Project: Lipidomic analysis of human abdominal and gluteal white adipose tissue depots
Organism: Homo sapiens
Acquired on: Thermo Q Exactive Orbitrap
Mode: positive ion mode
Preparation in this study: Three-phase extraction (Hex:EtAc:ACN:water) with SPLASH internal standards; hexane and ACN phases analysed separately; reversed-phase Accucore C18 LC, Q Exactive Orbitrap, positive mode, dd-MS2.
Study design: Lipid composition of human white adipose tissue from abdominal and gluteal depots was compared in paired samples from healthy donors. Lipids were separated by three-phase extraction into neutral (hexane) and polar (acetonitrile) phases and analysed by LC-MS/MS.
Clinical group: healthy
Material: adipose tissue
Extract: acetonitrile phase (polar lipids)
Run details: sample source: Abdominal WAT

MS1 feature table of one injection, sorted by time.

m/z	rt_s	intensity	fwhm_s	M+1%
561.111	453	4.1e4	40	-
372.167	453	4.0e4	13	-
583.379	456	2.3e5	312	-
915.706	456	1.6e5	11	-
490.871	456	7.1e4	243	58
358.151	456	5.0e4	61	-
349.061	456	4.5e4	32	-
314.278	456	4.4e4	35	-
411.120	456	4.1e4	48	-
579.809	456	4.1e4	21	-
427.379	459	5.6e5	13	-
472.438	459	3.7e5	13	-
431.353	459	3.1e5	11	-
444.406	459	3.0e5	13	-
485.340	459	2.0e5	11	-
561.320	459	7.8e4	16	-
415.435	459	6.6e4	29	-
514.377	459	6.0e4	37	-
851.790	459	5.6e4	64	-
284.911	459	5.6e4	48	-
374.840	459	4.8e4	53	-
360.851	459	4.2e4	43	-
425.364	461	1.9e5	51	-
556.861	461	1.5e5	251	-
556.365	461	1.1e5	22	35
587.336	461	5.7e4	14	-
645.471	461	4.7e4	11	-
598.445	461	4.6e4	27	-
482.856	461	4.4e4	48	-
258.207	461	4.1e4	43	-
661.530	464	2.2e5	13	35
470.421	464	1.1e5	53	-
778.540	464	8.4e4	40	-
557.446	464	4.1e4	51	-
506.422	467	2.2e5	35	31
307.191	467	8.0e4	131	-
770.853	467	5.6e4	53	-
495.835	467	5.2e4	43	-
616.460	467	4.3e4	27	-
369.264	467	4.2e4	40	-
414.432	470	2.3e5	35	-
535.401	470	2.2e5	13	-
499.321	470	1.2e5	29	36
352.358	470	9.1e4	35	-
801.585	470	7.1e4	35	-
511.821	470	5.2e4	83	-
285.299	470	4.9e4	29	-
463.320	470	4.6e4	21	-
532.883	470	4.0e4	21	-
461.364	472	3.8e5	37	-
790.561	472	1.7e5	13	54
302.233	472	4.2e4	32	-
804.555	475	2.6e5	32	51
1153.724	475	2.2e5	11	-
726.024	475	4.8e4	18	-
866.782	475	4.6e4	45	-
687.545	477	1.1e5	27	-
802.596	477	7.6e4	102	-
687.387	477	4.3e4	11	-
351.100	480	1.4e5	155	-
261.093	480	4.9e4	24	-
614.820	480	4.4e4	48	-
374.579	480	4.1e4	16	-
808.514	483	4.0e5	11	45
483.378	483	6.3e4	35	-
424.204	483	5.1e4	45	-
280.236	483	3.9e4	16	-
870.602	485	2.7e5	13	50
854.571	485	2.1e5	13	-
490.403	485	1.6e5	13	-
445.368	485	9.7e4	46	-
516.392	485	6.4e4	133	-
717.556	485	5.6e4	11	-
295.213	485	4.9e4	29	-
548.829	485	4.1e4	27	-
545.383	488	1.1e5	21	-
568.458	488	8.8e4	19	-
317.116	488	7.5e4	197	-
476.309	488	5.8e4	203	-
401.218	488	4.4e4	24	-
885.551	491	4.5e5	11	54
859.535	491	4.5e5	11	57
929.514	491	3.6e5	11	51
530.443	491	3.2e5	16	34
903.502	491	2.6e5	11	-
558.474	491	9.8e4	19	-
520.437	491	6.4e4	19	-
579.427	491	6.3e4	86	-
911.661	491	6.3e4	13	-
497.425	491	5.5e4	53	-
520.334	491	4.7e4	62	-
615.489	491	4.3e4	70	-
762.545	493	1.9e5	19	52
686.183	493	9.8e4	11	-
834.530	493	9.4e4	14	-
517.904	493	5.2e4	13	-
557.414	496	5.2e4	64	-
584.525	496	5.0e4	19	-
325.238	496	4.5e4	27	-
467.318	499	3.1e5	16	-
